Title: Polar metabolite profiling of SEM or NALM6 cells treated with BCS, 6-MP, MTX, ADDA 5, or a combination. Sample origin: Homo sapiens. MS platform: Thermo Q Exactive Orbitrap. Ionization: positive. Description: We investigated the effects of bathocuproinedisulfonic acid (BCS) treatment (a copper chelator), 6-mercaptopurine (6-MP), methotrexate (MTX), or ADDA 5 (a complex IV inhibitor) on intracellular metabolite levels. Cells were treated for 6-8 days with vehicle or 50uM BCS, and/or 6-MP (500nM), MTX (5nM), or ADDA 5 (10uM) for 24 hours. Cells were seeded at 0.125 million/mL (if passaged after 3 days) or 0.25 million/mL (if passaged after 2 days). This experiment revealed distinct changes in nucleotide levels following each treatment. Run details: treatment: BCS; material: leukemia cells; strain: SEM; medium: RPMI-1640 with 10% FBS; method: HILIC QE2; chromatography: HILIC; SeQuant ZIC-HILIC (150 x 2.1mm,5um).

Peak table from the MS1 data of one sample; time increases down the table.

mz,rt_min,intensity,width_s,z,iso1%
203.103,13.96,4.4e5,55,1,12
286.055,13.96,4.2e5,14,1,12
212.055,13.96,3.9e5,12,1,12
258.060,13.96,3.0e5,14,1,12
366.040,13.98,6.1e5,15,1,13
194.045,13.98,5.6e5,11,1,8
276.071,13.98,5.4e5,14,1,10
464.007,13.98,1.9e5,14,-,-
157.170,13.98,1.4e5,139,-,-
714.809,14.01,1.5e5,11,-,-
101.071,14.03,1.1e6,65,1,5
130.086,14.03,9.6e5,9,-,-
403.047,14.08,1.4e5,20,-,-
130.086,14.11,1.1e6,14,1,6
147.113,14.11,1.0e6,22,1,7
154.124,14.13,1.4e5,22,-,-
177.109,14.16,1.6e5,23,-,-
199.091,14.16,1.4e5,22,-,-
507.055,14.29,2.0e5,20,1,21
70.065,14.49,1.9e5,8,-,-
366.066,14.52,1.9e5,23,1,18
135.102,14.57,8.7e5,445,-,-
175.110,14.57,3.9e5,11,-,-
191.164,14.57,1.5e5,427,-,-
371.021,14.57,1.5e5,21,-,-
175.125,14.60,2.5e5,24,-,-
175.107,14.60,1.5e5,21,-,-
158.092,14.62,1.2e6,12,1,7
161.096,14.65,1.5e5,482,-,-
157.108,14.65,1.4e5,26,-,-
130.097,14.67,8.6e5,26,1,6
219.083,14.67,5.3e5,23,1,7
179.090,14.67,1.8e5,21,-,-
185.119,14.67,1.4e5,9,-,-
197.101,14.70,1.1e6,24,1,6
184.130,14.70,2.9e5,26,-,-
116.071,14.70,2.7e5,29,-,-
238.115,14.70,1.4e5,23,-,-
176.116,14.72,8.7e5,26,1,7
207.109,14.72,3.6e5,23,-,-
70.065,14.72,3.1e5,23,-,-
138.105,14.72,2.4e5,18,-,-
229.091,14.72,1.4e5,23,-,-
428.036,14.72,1.4e5,18,-,-
101.071,14.75,1.1e6,54,-,-
146.165,14.75,1.1e6,91,-,-
175.127,14.75,3.9e5,24,-,-
167.104,14.75,2.9e5,26,-,-
185.119,14.75,1.4e5,23,-,-
185.136,14.75,1.4e5,15,-,-
184.124,14.77,8.2e5,26,-,-
710.076,14.77,1.4e5,24,-,-
102.055,14.87,5.5e5,228,-,-
521.064,14.87,5.4e5,20,1,21
128.953,14.90,5.0e5,47,-,-
543.046,14.90,1.6e5,20,1,45
159.076,14.98,1.8e5,38,-,-
218.186,15.49,1.5e5,133,-,-
456.938,15.85,3.7e5,22,1,18
430.000,15.85,2.5e5,20,1,16
434.956,15.85,2.2e5,20,1,17
149.023,16.09,1.1e6,8,-,-
128.954,16.19,8.1e5,77,-,-
88.076,16.29,7.7e5,150,-,-
172.133,16.32,1.3e5,457,-,-
236.124,16.35,4.6e5,31,1,9
206.114,16.35,2.8e5,31,1,9
798.997,16.40,1.4e5,28,1,32
276.195,16.42,1.0e6,523,-,-
339.264,16.45,1.7e5,132,-,-
128.953,16.73,9.8e5,33,-,-
146.165,16.81,1.4e6,79,-,-
128.953,16.89,9.9e5,9,-,-
128.953,16.99,1.1e6,6,-,-
149.023,17.02,1.0e6,57,-,-
177.087,17.07,1.8e5,34,-,-
128.954,17.17,1.2e6,12,-,-
149.023,17.28,1.0e6,25,-,-
164.103,17.33,4.5e5,67,1,6
163.071,17.43,1.6e6,31,1,5
142.939,17.46,1.8e5,212,-,-
128.953,17.54,1.4e6,20,-,-
143.040,17.77,1.8e5,206,-,-
374.903,17.79,1.7e5,119,1,17
146.165,17.84,1.5e6,36,-,-
135.076,17.87,2.1e5,33,-,-
88.076,17.97,8.1e5,161,-,-
149.023,18.05,1.0e6,42,-,-
296.925,18.05,1.4e5,98,-,-
164.921,18.21,6.6e5,138,-,-
144.927,18.21,3.4e5,54,-,-
164.930,18.21,1.9e5,135,-,-
74.096,18.23,1.6e6,221,-,-
186.944,18.23,4.3e5,50,1,11
204.913,18.23,3.0e5,31,-,-
186.912,18.23,1.4e5,25,-,-
292.908,18.26,3.4e5,11,1,11
226.936,18.26,2.9e5,25,1,10
310.877,18.26,2.4e5,9,-,-
358.879,18.26,2.2e5,9,-,-
